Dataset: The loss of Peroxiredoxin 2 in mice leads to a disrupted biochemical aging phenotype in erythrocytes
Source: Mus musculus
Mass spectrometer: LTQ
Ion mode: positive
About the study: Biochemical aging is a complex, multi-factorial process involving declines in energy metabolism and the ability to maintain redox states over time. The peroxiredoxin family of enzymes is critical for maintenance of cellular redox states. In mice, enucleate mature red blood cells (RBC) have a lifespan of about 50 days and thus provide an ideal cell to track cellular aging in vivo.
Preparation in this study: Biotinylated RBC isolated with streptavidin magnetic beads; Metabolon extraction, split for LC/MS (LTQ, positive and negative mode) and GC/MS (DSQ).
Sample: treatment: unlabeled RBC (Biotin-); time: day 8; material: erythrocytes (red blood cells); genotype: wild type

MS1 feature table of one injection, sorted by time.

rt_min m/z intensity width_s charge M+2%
2.03 354.2 7.9e3 5 - -
2.03 409.2 1.3e4 2 - -
2.03 410.6 1.1e4 6 - -
2.04 242.1 4.4e4 2 - -
2.04 460.9 1.7e4 2 1 -
2.04 319.1 7.8e3 2 1 -
2.05 194.1 2.1e4 16 - -
2.05 445.1 2.2e4 2 1 -
2.05 384.0 9.5e3 4 - -
2.06 329.2 8.9e3 13 - -
2.07 225.1 2.1e4 3 - -
2.07 191.1 8.8e3 21 - -
2.07 475.2 7.6e3 4 - -
2.08 411.4 1.8e4 12 - -
2.10 255.1 1.9e4 2 - -
2.11 229.0 1.7e4 3 - -
2.11 392.1 9.5e3 3 1 -
2.11 558.4 7.6e3 4 1 17
2.12 279.9 4.4e4 4 - -
2.13 259.9 1.0e4 17 - -
2.14 410.0 8.1e3 3 - -
2.16 417.3 8.4e3 15 - -
2.17 129.1 4.0e4 5 - -
2.17 146.1 2.1e4 3 - -
2.18 312.6 9.2e3 3 - -
2.19 300.1 1.1e4 2 - -
2.21 134.2 1.3e4 33 - -
2.21 503.1 1.0e4 2 - -
2.21 354.6 1.8e4 2 - -
2.21 294.0 1.7e4 2 - -
2.21 343.8 1.2e4 2 - -
2.21 518.8 8.3e3 2 - -
2.21 536.0 7.8e3 2 - -
2.22 603.8 3.8e4 2 1 -
2.22 232.2 2.7e4 3 - -
2.22 517.8 1.2e4 2 - -
2.22 318.1 1.0e4 2 - -
2.22 684.2 7.8e3 2 - -
2.22 310.2 7.8e3 2 - -
2.23 312.2 8.6e3 8 - -
2.23 340.3 7.7e3 3 - -
2.23 309.1 7.7e3 4 - -
2.23 208.2 3.6e4 3 - -
2.24 304.1 9.7e3 6 - -
2.24 357.8 8.8e3 4 - -
2.25 117.1 1.1e4 4 - -
2.25 329.2 8.1e3 7 - -
2.25 255.2 1.3e4 13 - -
2.25 411.1 1.2e4 3 - -
2.26 316.2 6.6e4 2 1 -
2.26 256.1 5.9e4 4 1 -
2.26 445.1 1.7e4 3 - -
2.26 261.1 1.1e4 5 - -
2.27 275.1 3.7e4 2 1 -
2.27 269.4 2.4e4 2 - -
2.27 284.1 2.0e4 2 - -
2.27 289.1 1.2e4 2 - -
2.27 253.2 1.2e4 3 - -
2.28 246.1 2.2e4 3 - -
2.28 159.1 1.9e4 24 - -
2.29 239.2 2.1e4 22 - -
2.29 244.1 1.9e4 2 - -
2.29 245.1 1.6e4 6 - -
2.29 418.5 1.1e4 3 - -
2.29 113.2 8.4e3 25 - -
2.30 240.1 5.8e4 5 1 -
2.33 300.2 2.7e4 2 - -
2.33 247.1 9.3e3 8 - -
2.33 105.1 1.3e4 24 - -
2.34 178.1 1.7e4 30 - -
2.35 121.1 2.8e4 23 - -
2.36 143.1 1.7e4 66 - -
2.36 141.2 9.5e3 23 - -
2.36 193.2 1.3e4 24 - -
2.39 224.0 1.8e4 77 - -
2.41 533.0 7.4e3 2 - -
2.41 329.9 1.6e4 11 - -
2.41 214.1 1.3e4 8 - -
2.42 410.6 1.4e4 6 - -
2.44 409.5 1.0e4 8 - -
2.44 473.1 1.1e4 1 1 -
2.47 416.2 1.8e4 3 - -
2.47 329.2 1.1e4 15 - -
2.47 259.1 1.1e4 3 - -
2.48 261.1 1.6e4 2 - -
2.48 242.1 8.7e3 20 - -
2.49 300.1 4.7e4 2 - -
2.49 188.1 2.9e4 3 - -
2.49 301.0 2.1e4 2 - -
2.49 233.3 1.5e4 18 - -
2.49 305.2 1.0e4 3 - -
2.50 206.1 3.6e4 3 - -
2.50 319.2 2.2e4 2 - -
2.50 417.3 2.0e4 18 - -
2.50 278.3 9.8e3 21 - -
2.50 297.1 1.5e4 2 - -
2.51 328.1 2.3e4 2 - -
2.53 412.0 1.1e4 5 - -
2.53 230.1 9.2e3 27 - -
2.53 474.1 8.8e3 2 1 -
